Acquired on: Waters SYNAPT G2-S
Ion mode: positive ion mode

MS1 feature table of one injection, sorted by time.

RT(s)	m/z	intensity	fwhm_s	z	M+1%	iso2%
854	846.0553	4.9e3	33	-	-	-
854	805.3921	4.1e3	47	1	66	-
861	814.4156	5.1e3	54	-	-	-
861	841.0984	3.9e3	16	-	-	-
861	829.0592	3.5e3	55	-	-	-
861	803.8046	3.3e3	30	-	-	-
861	814.1448	3.3e3	25	-	-	-
861	718.3871	2.4e3	30	-	-	-
866	679.0650	5.7e3	21	-	-	-
866	760.2243	4.7e3	35	-	-	-
866	809.8007	3.4e3	38	-	-	-
866	836.4280	3.1e3	47	-	-	-
866	828.1157	2.7e3	59	-	-	-
866	838.0444	2.6e3	33	-	-	-
866	839.6355	2.5e3	34	-	-	-
866	819.2477	2.5e3	52	-	-	-
870	791.8975	5.9e3	30	3	151	-
870	830.8684	3.3e3	34	-	-	-
870	802.0545	3.0e3	35	-	-	-
870	819.9330	2.9e3	26	-	-	-
875	803.7005	4.5e3	21	-	-	-
875	778.3902	2.6e3	42	-	-	-
879	845.8590	6.2e3	38	-	-	-
879	705.2169	5.1e3	50	-	-	-
879	849.8546	3.7e3	55	-	-	-
879	819.4188	3.1e3	42	-	-	-
879	705.3849	2.8e3	16	-	-	-
879	848.3485	2.6e3	25	-	-	-
879	807.9062	2.3e3	21	-	-	-
884	769.0585	5.8e3	59	-	-	-
884	769.4152	4.5e3	64	-	-	-
884	840.2515	3.5e3	30	-	-	-
884	838.4193	3.2e3	47	-	-	-
884	845.6608	3.0e3	38	-	-	-
884	845.4359	2.5e3	26	-	-	-
884	804.4067	2.2e3	47	-	-	-
884	834.1805	2.0e3	16	-	-	-
887	769.3261	5.3e3	54	-	-	-
887	705.1381	5.2e3	50	-	-	-
887	705.3017	3.4e3	63	-	-	-
887	825.0418	3.0e3	34	-	-	-
887	773.2321	2.9e3	33	-	-	-
887	831.1123	2.6e3	52	-	-	-
891	771.0579	5.6e3	47	-	-	-
891	848.2611	3.9e3	43	-	-	-
891	822.4273	3.5e3	25	-	-	-
891	846.3627	3.4e3	64	-	-	-
891	705.0549	3.3e3	52	-	-	-
891	819.1459	3.0e3	26	-	-	-
891	844.4312	2.8e3	25	-	-	-
891	833.7474	2.8e3	33	-	-	-
891	842.0470	2.6e3	26	-	-	-
891	814.0486	2.3e3	64	-	-	-
896	846.1581	6.6e3	55	2	56	-
896	846.2508	6.4e3	43	-	-	-
896	830.9998	4.0e3	34	-	-	-
896	769.5157	3.9e3	68	-	-	-
896	834.4179	3.1e3	33	-	-	-
896	819.0503	3.0e3	55	-	-	-
896	705.0453	2.8e3	38	-	-	-
896	847.9586	2.7e3	52	-	-	-
896	848.4332	2.6e3	26	-	-	-
896	844.3006	2.4e3	21	-	-	-
896	769.6934	2.3e3	42	-	-	-
896	793.4026	2.3e3	55	-	-	-
900	845.7639	4.8e3	68	2	118	-
900	771.1508	3.2e3	30	-	-	-
900	761.9030	2.9e3	17	-	-	-
900	830.7446	2.8e3	33	-	-	-
900	830.9195	2.5e3	37	-	-	-
905	831.0499	3.9e3	25	-	-	-
905	790.4111	3.5e3	21	-	-	-
905	773.3971	1.9e3	17	-	-	-
908	828.2990	4.0e3	24	-	-	-
908	769.4272	3.9e3	55	-	-	-
908	754.0540	3.0e3	29	2	88	-
908	848.3661	2.8e3	26	-	-	-
908	769.3363	2.7e3	21	-	-	-
913	705.1296	4.3e3	42	-	-	-
913	484.7525	3.6e3	21	-	-	-
913	828.8851	1.9e3	16	-	-	-
917	742.7067	4.9e3	12	-	-	-
917	347.1214	4.2e3	21	-	-	-
917	133.0977	3.8e3	21	-	-	-
917	205.1548	2.4e3	24	-	-	-
917	115.0871	2.4e3	21	-	-	-
917	613.1595	2.3e3	71	-	-	-
917	476.2760	1.8e3	24	-	-	-
917	162.1128	1.3e3	81	-	-	-
920	309.1655	3.0e3	21	-	-	-
920	225.1237	2.5e3	21	-	-	-
920	426.1562	2.1e3	21	-	-	-
920	291.1540	2.1e3	12	-	-	-
920	838.2287	1.7e3	29	-	-	-
920	273.1442	1.4e3	21	-	-	-
920	221.1139	1.2e3	20	-	-	-
925	309.2164	7.2e2	34	-	-	-
929	158.0930	2.8e3	29	-	-	-
929	326.9633	1.4e3	22	-	-	-
929	837.6003	7.7e2	25	-	-	-
929	224.1285	7.0e2	79	-	-	-
934	268.9777	1.4e3	57	-	-	-
934	346.3104	1.2e3	45	-	-	-
934	701.4043	7.6e2	99	-	-	-
937	799.6197	1.7e3	20	1	67	-
937	761.6029	1.4e3	29	1	59	-
937	773.5996	1.1e3	20	-	-	-
937	457.2711	6.9e2	73	-	-	-
937	192.8889	6.8e2	32	-	-	-
937	285.3341	5.3e2	24	-	-	-
937	252.1700	5.1e2	17	-	-	-
942	813.6327	4.8e3	25	1	50	-
942	839.6456	3.4e3	20	1	45	-
942	787.6183	3.0e3	20	1	75	-
942	775.6163	2.8e3	25	1	71	-
942	780.7015	1.9e3	42	1	45	-
942	814.6503	1.4e3	24	-	-	-
942	818.7186	1.3e3	29	-	-	-
942	324.9867	1.1e3	62	-	-	-
942	489.0522	8.3e2	45	-	-	-
942	825.6301	8.0e2	20	-	-	-
942	181.0332	6.6e2	62	-	-	-
942	745.5456	6.4e2	54	-	-	-
942	837.6221	5.9e2	20	-	-	-
942	785.6565	5.4e2	20	-	-	-
946	827.6483	5.9e3	20	1	50	-
946	801.6348	5.3e3	20	1	48	-
946	830.6658	5.3e3	34	-	-	-
946	814.6290	2.1e3	37	-	-	-
946	504.1073	1.8e3	177	-	-	-
946	806.7207	1.7e3	29	1	79	-
946	521.4537	1.6e3	29	-	-	-
946	416.0362	1.5e3	81	-	-	-
946	792.7007	1.3e3	32	1	76	-
946	754.6867	1.0e3	20	-	-	-
946	547.4696	9.7e2	52	-	-	-
946	799.6759	9.5e2	20	-	-	-
946	417.0337	9.4e2	54	-	-	-
946	799.6383	6.6e2	49	-	-	-
946	740.6774	6.6e2	24	-	-	-
946	432.0874	6.6e2	98	-	-	-
946	192.9810	5.1e2	49	-	-	-
949	794.7214	3.6e3	29	1	61	-
949	207.0325	3.4e3	82	-	-	-
949	834.7506	3.4e3	24	1	53	-
949	768.7061	2.7e3	25	1	27	-
949	326.9658	2.2e3	61	-	-	-
949	846.7518	2.0e3	24	1	55	-
949	509.4537	1.8e3	25	1	39	-
949	794.7071	1.7e3	32	1	47	-
949	535.4694	1.5e3	34	-	-	-
949	601.5168	1.4e3	24	1	46	-
949	802.6268	1.4e3	41	-	-	-
949	445.1189	1.2e3	62	-	-	-
949	827.7063	1.1e3	29	-	-	-
949	495.4389	1.1e3	37	-	-	-
949	489.0546	1.0e3	101	-	-	-
949	766.6932	8.8e2	41	-	-	-
949	297.2171	8.0e2	103	-	-	-
949	842.7255	5.4e2	32	-	-	-
954	808.7359	4.7e3	24	1	59	-
954	820.7387	4.4e3	34	1	46	-
954	549.4868	3.5e3	29	1	33	-
954	782.7207	3.4e3	24	-	-	-
954	415.0359	3.0e3	172	-	-	-
954	266.9992	2.8e3	66	1	23	-
954	221.0843	2.3e3	123	-	-	-
954	575.5017	2.2e3	29	1	41	-
954	827.6584	1.9e3	33	-	-	-
954	343.0155	1.6e3	66	-	-	-
954	400.9839	1.3e3	61	-	-	-
954	505.1057	1.3e3	180	-	-	-
954	813.6922	9.5e2	20	-	-	-
954	535.4776	9.4e2	32	-	-	-
954	209.0118	8.4e2	70	-	-	-
954	265.0196	7.4e2	138	-	-	-
954	723.5175	7.3e2	41	-	-	-
954	209.9156	6.8e2	37	-	-	-
954	570.5966	6.6e2	61	-	-	-
954	844.7434	6.2e2	44	-	-	-
954	176.8759	5.6e2	61	-	-	-
954	269.9674	5.5e2	54	-	-	-
954	371.0646	5.5e2	163	-	-	-
954	694.6296	5.4e2	66	-	-	-
954	191.0008	5.2e2	57	-	-	-
954	840.7111	4.6e2	37	-	-	-
954	666.6029	4.5e2	25	-	-	-
958	836.7662	5.8e3	25	1	32	-
958	523.4706	4.7e3	29	1	26	-
958	537.4866	4.4e3	36	1	41	-
958	837.7674	2.8e3	25	-	-	-
958	849.7661	2.5e3	32	-	-	-
958	431.0854	2.5e3	86	1	23	-
958	342.0181	2.2e3	119	-	-	-
958	563.5021	1.9e3	36	1	44	-
958	371.1009	1.4e3	66	-	-	-
958	524.4698	1.3e3	32	-	-	-
958	835.7459	1.3e3	36	-	-	-
958	801.6863	1.2e3	36	1	45	-
958	179.0354	1.1e3	57	-	-	-
